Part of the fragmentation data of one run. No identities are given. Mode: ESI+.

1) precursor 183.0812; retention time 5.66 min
50-100%: 183.0840. 20-50%: 105.0319, 170.0396, 176.9828. 5-20%: 84.9576, 96.9934, 97.9693, 119.0499, 127.9698, 131.9787, 141.9610, 142.9863, 147.0185, 152.0312, 155.0922, 158.9687, 159.9653, 166.9626, 174.9823, 177.9677, 178.0562.

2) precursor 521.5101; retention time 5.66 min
50-100%: 507.4985. 20-50%: 265.0909, 498.4975, 499.0068. 5-20%: 137.0578, 193.0877, 231.9359, 247.0476, 329.8884, 371.0327, 392.8642, 395.4871, 426.8652, 444.8374, 451.5025, 453.9461, 464.7827, 477.7779, 482.8315, 484.9791, 510.0029, 519.0145.

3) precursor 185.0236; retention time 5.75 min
50-100%: 84.9598, 133.9801, 142.9858. 20-50%: 125.9692, 144.0004, 162.0069, 170.0427, 173.9724, 179.0008, 179.0463, 182.0556. 5-20%: 117.9781, 125.9844, 128.9860, 145.0010, 156.0139, 159.9675, 161.1025, 163.9403, 169.1904, 172.0662, 181.9502.

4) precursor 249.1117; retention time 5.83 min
50-100%: 249.1113. 5-20%: 115.0766, 191.0639, 226.9575, 233.2777, 236.9118. 0-5%: 193.1043, 194.8997, 245.0230, 246.9436.

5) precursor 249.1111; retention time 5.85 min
50-100%: 249.1087. 5-20%: 81.0645, 133.1001, 135.1211, 175.0415, 184.9673, 203.9520, 209.9327, 214.9061, 214.9435, 217.0810, 224.9553, 226.0843, 227.2506, 227.9546, 228.0233, 233.9926, 237.9579, 238.9297, 240.9308. 0-5%: 182.0444, 226.9529.

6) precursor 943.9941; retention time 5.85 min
50-100%: 943.9866. 5-20%: 135.0070, 240.1408, 287.1176, 414.7752, 454.0726, 522.8021, 543.7224, 596.6722, 603.2941, 645.7264, 675.1523, 714.1603, 733.9573, 741.9181, 749.8395, 770.6735, 779.6365, 791.5618, 800.6880, 876.4741, 940.4741.

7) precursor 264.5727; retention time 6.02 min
50-100%: 124.0369, 141.0276, 166.0527, 177.0530, 196.0090, 203.0287, 211.0280, 216.9454, 216.9673, 226.0347, 227.0351, 233.7567, 234.0412, 235.0268, 244.0345, 245.0465, 249.9439, 250.0548, 258.0448. 20-50%: 79.0225, 223.9472, 249.0663.

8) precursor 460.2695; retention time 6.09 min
50-100%: 119.0855, 415.2167, 460.2702. 20-50%: 281.1440, 416.2089. 5-20%: 120.0896, 135.0788. 0-5%: 87.0438, 111.0448, 129.0167, 129.0495, 133.0618, 147.0697, 165.0190, 251.0678, 290.9018, 308.8874, 375.8624, 382.9405, 417.2165, 442.8635, 447.8417.

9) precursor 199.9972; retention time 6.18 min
50-100%: 200.0003. 20-50%: 158.0039, 176.0140, 176.9838, 194.9969. 5-20%: 84.9591, 90.9807, 144.9903, 157.9866, 158.9670, 171.1048, 174.9831, 175.9508, 176.0662, 177.0223, 185.0461, 187.0453, 188.0549, 193.9874, 194.0520, 196.9612, 196.9924.

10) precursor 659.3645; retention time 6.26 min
50-100%: 659.3701. 20-50%: 97.0292. 5-20%: 99.0432, 100.8871, 103.0394, 154.8915, 161.0971, 320.8783, 335.2586, 338.1136, 364.2628, 381.0871, 459.3269, 479.2975, 489.0142, 508.3436, 512.9002, 546.3156, 560.2456, 585.9508, 609.2275, 618.4257.

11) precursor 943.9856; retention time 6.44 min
50-100%: 943.9954. 5-20%: 341.1257, 354.8767, 401.7952, 463.0863, 573.3605, 681.3845, 684.7582, 705.1354, 723.1339, 749.5902, 778.2452, 785.8314, 793.6949, 799.0586, 825.9119, 826.6531, 832.1898, 854.6394, 858.3431, 875.6700, 913.8865.

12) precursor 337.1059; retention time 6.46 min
50-100%: 337.1053. 5-20%: 245.1225, 259.9473, 275.0942, 289.9644, 294.9135, 297.9697, 298.8988, 298.9382, 299.8995, 300.9177, 308.9040, 310.3842, 312.0898, 331.2196, 332.9322. 0-5%: 161.1295, 232.9420, 244.9317, 278.7258, 292.8991, 302.0934.

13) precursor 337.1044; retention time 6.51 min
50-100%: 337.1077. 5-20%: 268.8820, 285.1203, 294.9183, 312.8987, 312.9198. 0-5%: 151.0219, 180.1046, 230.1072, 236.8720, 241.0261, 257.0074, 290.8917, 296.8962, 308.9093, 315.8867, 316.9643, 330.8994.

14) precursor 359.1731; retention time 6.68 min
50-100%: 359.1748. 5-20%: 121.1008, 149.0115, 215.8706, 237.0637, 254.8855, 278.1476, 320.9211, 322.8592, 324.9241, 353.1661. 0-5%: 91.0401, 123.0215, 133.0187, 157.0341, 210.0459, 238.0302, 240.9535, 245.0434, 257.1095, 290.9072, 300.6715.

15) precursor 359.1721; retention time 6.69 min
50-100%: 359.1728. 20-50%: 163.0764. 5-20%: 123.0210, 135.1297, 156.0408, 167.0244, 191.0199, 220.9388, 241.0696, 269.1520, 278.9279, 320.8753, 327.3951, 333.8582, 338.8877, 341.2425, 343.4124, 348.0251, 348.8979, 354.1873, 354.8734, 356.9224.

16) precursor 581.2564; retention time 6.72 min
50-100%: 581.2596. 5-20%: 195.0262, 249.1195, 291.9995, 294.9523, 315.1326, 350.1553, 360.7945, 386.6682, 391.3187, 396.1738, 397.9491, 405.8653, 408.8219, 415.8365, 468.8152, 481.7837, 489.3135, 500.8795, 531.4396, 544.9536, 545.7005.

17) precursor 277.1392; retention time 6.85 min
50-100%: 277.1399. 20-50%: 156.0378. 5-20%: 95.0834, 149.0106, 229.9932. 0-5%: 131.0025, 159.0027, 160.0268, 176.1359, 180.9497, 191.0236, 198.9278, 217.9457, 221.0510, 234.9582, 237.9274, 238.1366, 247.0585, 261.2231, 264.0796, 265.0039, 266.9503.

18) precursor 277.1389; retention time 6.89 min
50-100%: 277.1395. 5-20%: 149.0113, 156.0362. 0-5%: 79.0533, 81.0688, 118.0270, 131.0015, 158.9986, 174.0389, 177.0048, 202.0705, 203.0217, 211.9893, 216.9420, 229.9939, 233.0174, 234.9544, 235.0100, 249.1176, 252.9694, 253.0159, 254.9454.

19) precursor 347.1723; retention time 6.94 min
50-100%: 347.1751. 5-20%: 156.0256, 310.0666. 0-5%: 87.0501, 91.0402, 157.0424, 201.0097, 212.0498, 228.0616, 230.0908, 231.0869, 245.9053, 259.1237, 266.1468, 275.1537, 280.0446, 287.8887, 311.0673, 322.8913, 331.2081, 332.8577, 345.0855.

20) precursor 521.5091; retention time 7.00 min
50-100%: 104.1055, 184.0718. 20-50%: 498.4944, 507.4965, 508.0007. 5-20%: 166.0647, 184.0432, 229.8992, 263.1611, 277.1421, 287.1257, 349.9008, 395.8867, 416.9025, 418.8412, 423.3023, 454.9257, 466.4576, 489.0883, 507.4344, 509.9978, 519.0024.

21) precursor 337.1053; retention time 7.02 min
50-100%: 337.1075. 5-20%: 123.0502, 175.1376, 198.9398, 203.0286, 221.1905, 254.9702, 276.8859, 281.1110, 281.1841, 291.1887, 293.0757, 295.9004, 297.9365, 299.9085, 305.9589, 308.9132, 313.9217, 315.9305, 319.0322, 329.9584, 335.2683.

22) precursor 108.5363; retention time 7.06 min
50-100%: 87.0031, 96.0099. 5-20%: 86.0093.

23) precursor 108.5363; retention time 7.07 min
50-100%: 87.0045. 20-50%: 86.0027, 88.0253, 96.0112, 98.0144.

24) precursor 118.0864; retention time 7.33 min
50-100%: 118.0869. 5-20%: 116.9702, 116.9963. 0-5%: 118.1387.

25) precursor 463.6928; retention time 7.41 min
50-100%: 130.0481, 463.6974. 20-50%: 84.0436, 335.2596, 417.0483, 426.6822. 5-20%: 102.0552, 225.1090, 243.1472, 244.0392, 260.9166, 273.1042, 290.0963, 300.8459, 383.6674, 391.2873, 399.1776, 404.9041, 426.1553, 435.1883, 455.6993, 460.2303.

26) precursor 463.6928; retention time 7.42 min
50-100%: 463.6923. 5-20%: 119.0886, 142.0325, 177.0229, 242.9919, 282.1050, 285.0995, 286.7260, 290.0600, 305.8837, 322.8944, 332.8701, 383.6671, 392.9422, 394.8797, 396.6643, 419.8430, 429.4634, 434.9505, 455.1898, 459.2120, 461.2301.

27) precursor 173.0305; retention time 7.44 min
50-100%: 150.0123. 20-50%: 146.9890. 5-20%: 104.0080, 122.0204, 130.0112, 131.9320, 132.0042, 133.0109, 143.9929, 149.0376, 151.0220.

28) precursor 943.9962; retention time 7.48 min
50-100%: 943.9979. 5-20%: 83.0208, 177.1308, 206.9337, 333.1127, 542.2946, 546.2787, 548.7585, 554.4124, 636.0098, 638.6788, 657.3025, 693.9523, 716.2071, 730.3738, 746.3713, 801.1876, 805.7184, 822.7684, 831.8189, 845.1973, 926.0919.

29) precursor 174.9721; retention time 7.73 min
50-100%: 174.9738. 20-50%: 156.9635. 5-20%: 84.9588, 133.9253, 151.0113, 152.9863, 153.0580, 154.0549, 159.9671, 171.0623.

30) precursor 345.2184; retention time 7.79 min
50-100%: 345.2196. 20-50%: 120.9662, 233.0922. 5-20%: 81.0717, 234.0913, 240.2010, 290.8987. 0-5%: 138.9746, 212.9155, 248.8512, 251.0993, 258.0555, 273.0291, 283.2470, 318.9902, 321.9837, 323.9307, 325.8478, 328.9419, 338.9361, 343.1718.

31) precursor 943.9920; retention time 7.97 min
50-100%: 943.9922. 5-20%: 120.9881, 219.1129, 421.7530, 516.9861, 552.2214, 552.7551, 655.2340, 664.7407, 671.7392, 695.7897, 702.7110, 728.9575, 744.7285, 754.6443, 767.1097, 771.0319, 808.7087, 831.6340, 870.6921, 882.3459, 893.0889.

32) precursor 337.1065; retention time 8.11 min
50-100%: 337.1040. 5-20%: 98.9892, 107.0726, 131.0830, 151.1477, 212.9211, 230.9433, 290.0284, 293.8858, 297.1389, 299.7990, 308.9035, 310.8858, 310.9240, 320.2900, 326.9200, 327.0289. 0-5%: 135.0098, 292.9446.

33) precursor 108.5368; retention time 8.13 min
50-100%: 98.5128. 20-50%: 87.0040. 5-20%: 88.5060, 97.5144, 99.0149, 105.0321.

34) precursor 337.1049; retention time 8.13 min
50-100%: 337.1059. 5-20%: 182.9991, 197.0113, 211.1293, 259.1083, 278.8951, 288.8909, 294.9174, 299.1049, 302.8087, 308.9074, 310.9386, 312.9029, 312.9333, 328.9175, 335.3056. 0-5%: 248.9334, 262.0935, 290.8798.

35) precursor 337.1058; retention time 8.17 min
50-100%: 337.1040. 5-20%: 192.9128, 193.8570, 206.9781, 213.0510, 236.8719, 258.8961, 258.9930, 288.0332, 294.9183, 296.0215, 307.8907, 308.9062, 309.9047, 310.8965, 312.9041, 313.9298, 320.8826, 326.9261, 332.9030, 334.0496, 335.0952.

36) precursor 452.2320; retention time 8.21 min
50-100%: 267.0887, 285.0965, 286.1043. 20-50%: 110.9752, 147.1114, 161.0613, 213.0389, 215.0655, 243.0959, 287.1096, 294.3633, 303.1135, 313.2024, 314.8472, 324.1156, 337.8726, 364.2357, 366.8748, 376.3791, 381.8524, 398.8572, 437.1654.

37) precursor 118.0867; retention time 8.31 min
50-100%: 118.0865. 5-20%: 76.9304.

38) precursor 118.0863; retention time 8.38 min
50-100%: 118.0849. 5-20%: 104.9386.

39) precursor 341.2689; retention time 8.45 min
50-100%: 341.2692. 5-20%: 248.9433, 260.9075, 331.1123. 0-5%: 97.9907, 105.0335, 171.0753, 229.0670, 240.9005, 243.0872, 264.2506, 270.9247, 271.0129, 274.0462, 275.0577, 283.2630, 289.0878, 299.0384, 302.7184, 306.3703, 326.2911, 326.9395.

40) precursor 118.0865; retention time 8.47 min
50-100%: 118.0874. 5-20%: 116.9723, 117.0798, 117.9756. 0-5%: 117.9566.

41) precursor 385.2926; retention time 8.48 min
50-100%: 385.2982. 5-20%: 130.1567, 147.0329, 162.0689, 163.1098, 183.0993, 258.9594, 296.9870, 301.0947, 302.0611, 311.8897, 326.3550, 329.1312, 345.2226, 345.9106, 346.3418, 350.3430, 354.8802, 368.1756, 370.4298, 383.2824, 383.3081.

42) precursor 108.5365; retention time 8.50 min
50-100%: 86.0271, 87.0039, 96.0106, 97.0287, 98.0172, 106.0152.

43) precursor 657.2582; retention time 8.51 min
50-100%: 597.2370, 598.2418, 657.2563. 5-20%: 339.8541, 387.9900, 398.1868, 455.1379, 455.1967, 467.1760, 468.1853, 469.1953, 496.1661, 497.1763, 557.2059, 569.2408, 570.1866, 570.2392, 571.2234, 599.2275, 638.9213, 654.0847, 654.3069.

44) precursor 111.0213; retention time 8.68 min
50-100%: 87.0036, 97.0114, 106.0152. 20-50%: 88.0052, 88.0247, 96.0108, 98.0073, 100.0134. 5-20%: 77.9973, 88.9861, 99.9343, 105.0173, 107.0154, 111.0200.

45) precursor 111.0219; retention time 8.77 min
50-100%: 96.0075, 97.0101. 20-50%: 88.0050, 98.0092, 98.9960, 99.0106, 100.0149, 107.0127, 109.0372. 5-20%: 87.0055, 100.1347, 106.0139, 106.0357, 109.0182.

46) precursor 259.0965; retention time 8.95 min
50-100%: 259.0991. 5-20%: 205.0534, 213.0481, 227.0681, 229.0522, 229.0815, 234.9469, 252.9512, 253.9550. 0-5%: 109.1000, 115.0510, 118.0329, 161.0600, 162.0322, 175.0366, 189.0548, 194.9109, 214.0568, 217.0561, 235.0089, 243.0677, 254.9503.

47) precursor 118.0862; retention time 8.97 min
50-100%: 118.0873. 5-20%: 106.0345.

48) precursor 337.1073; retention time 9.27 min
50-100%: 337.1041. 5-20%: 107.0182, 128.1030, 135.9298, 212.9872, 224.0275, 239.9158, 252.8799, 270.8914, 288.1094, 290.9499, 308.9021, 312.8917, 313.8977, 315.1060, 315.9247, 330.1812. 0-5%: 215.0494.

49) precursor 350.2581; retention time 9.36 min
50-100%: 350.2592. 5-20%: 85.1016, 95.0875, 129.0547, 149.0101, 167.0248, 223.0533, 239.2389, 243.9308, 313.2772, 331.2240, 331.2823. 0-5%: 240.2459, 265.7388, 288.7603, 307.1733, 322.2475, 329.9305, 332.2168, 332.2782, 335.2120, 337.2503.

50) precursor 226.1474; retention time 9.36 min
50-100%: 131.0030, 149.0134, 212.1348. 20-50%: 167.0209, 203.1358. 5-20%: 95.0882, 99.1211, 100.9962, 137.0089, 143.9962, 153.0026, 161.9341, 166.1072, 175.0441, 203.2493, 203.8308, 204.0257, 210.1418, 213.0531, 213.1371, 218.9751, 224.1460.

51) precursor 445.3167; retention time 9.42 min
50-100%: 241.2167. 5-20%: 99.9859, 181.0666, 184.9801, 185.1161, 187.0977, 191.1087, 241.2679, 242.2201, 246.1417, 296.8910, 355.8633, 427.3048, 440.9182. 0-5%: 95.0854, 177.1663, 240.9685, 244.9907, 245.1383, 295.0977, 312.9275, 414.8996.

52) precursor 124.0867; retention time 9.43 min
50-100%: 124.0872. 20-50%: 84.9600.

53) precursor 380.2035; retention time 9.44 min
50-100%: 380.2038. 20-50%: 299.1191. 5-20%: 126.0520, 126.0938, 159.1102, 167.0267, 167.1125, 177.1640, 210.1441, 220.0729, 230.9417, 241.0862, 263.1025, 281.8317, 299.1930, 315.8855, 335.1938, 335.2459, 336.2639, 339.8810, 341.8749, 369.3689.

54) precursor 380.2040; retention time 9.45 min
50-100%: 380.2055. 20-50%: 299.1133. 5-20%: 91.0531, 115.0538, 157.0171, 158.0097, 185.0163, 187.0041, 207.1364, 210.0906, 233.0869, 242.8357, 281.1414, 292.9031, 313.1441, 317.1373, 317.1808, 329.1953, 332.9004, 335.1917, 347.8509, 353.9451.

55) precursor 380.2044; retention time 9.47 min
50-100%: 380.2069. 20-50%: 299.1219. 5-20%: 97.0283, 122.9819, 151.0877, 171.0511, 173.0985, 219.0650, 229.0367, 245.0829, 263.0954, 289.1227, 293.8720, 300.1223, 304.8966, 331.0184, 340.8745, 350.1973, 350.3369, 350.8125, 356.8058, 360.3696.

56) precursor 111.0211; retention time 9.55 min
50-100%: 88.0056, 97.0094. 20-50%: 96.0090, 97.0288, 106.0140. 5-20%: 78.9988, 79.0648, 87.0025, 98.0040, 99.8628, 100.0159, 107.0115, 109.0205, 111.0202.

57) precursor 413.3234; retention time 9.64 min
50-100%: 413.3275. 5-20%: 157.0946, 161.0205, 235.7420, 251.0736, 273.1847, 289.1910, 294.8595, 301.2073, 310.9185, 311.2682, 321.8206, 336.8260, 346.3776, 351.0455, 359.8661, 369.8514, 372.8734, 388.9032, 390.9697, 392.9277, 393.3594.

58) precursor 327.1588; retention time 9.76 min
50-100%: 327.1632. 20-50%: 285.1172. 5-20%: 107.0486, 171.0842, 195.0669, 205.0669, 213.0551, 239.0679, 241.0490, 244.0968, 245.8613, 259.0987, 260.0987, 268.2122, 271.1014, 285.0824, 286.3352, 291.0879, 301.9946, 303.0311, 310.3330, 312.1393.

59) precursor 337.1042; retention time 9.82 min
50-100%: 337.1054. 5-20%: 161.0653, 215.1232, 223.1257, 230.9416, 248.9092, 260.1025, 265.2521, 275.0739, 277.1094, 278.1025, 290.0226, 290.8923, 297.2597, 304.2178, 312.9352, 326.9189, 329.1863, 331.2332, 332.8676, 333.0089.

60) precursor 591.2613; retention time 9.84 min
50-100%: 591.2620. 5-20%: 487.2496, 488.2594, 531.2336, 532.2458. 0-5%: 416.2068, 430.2152, 444.2337, 445.1917, 457.2223, 458.2190, 459.2274, 459.2539, 460.2324, 472.2312, 473.1974, 473.2312, 474.2238, 485.2307, 486.9218, 517.2194, 570.0430.

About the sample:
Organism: Citrus sinensis
Mass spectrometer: maXis 4G
Preparation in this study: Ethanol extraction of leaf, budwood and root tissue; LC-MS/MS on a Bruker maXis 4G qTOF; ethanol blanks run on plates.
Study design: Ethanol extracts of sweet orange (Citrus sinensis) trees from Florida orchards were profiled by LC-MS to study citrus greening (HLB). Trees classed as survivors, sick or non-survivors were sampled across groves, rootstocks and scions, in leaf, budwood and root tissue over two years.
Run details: setting: orchard grove; strain: Hamlin scion; material: Leaf; extract: ethanol; disease rating: 3; genotype: rootstock Swingle
Dataset: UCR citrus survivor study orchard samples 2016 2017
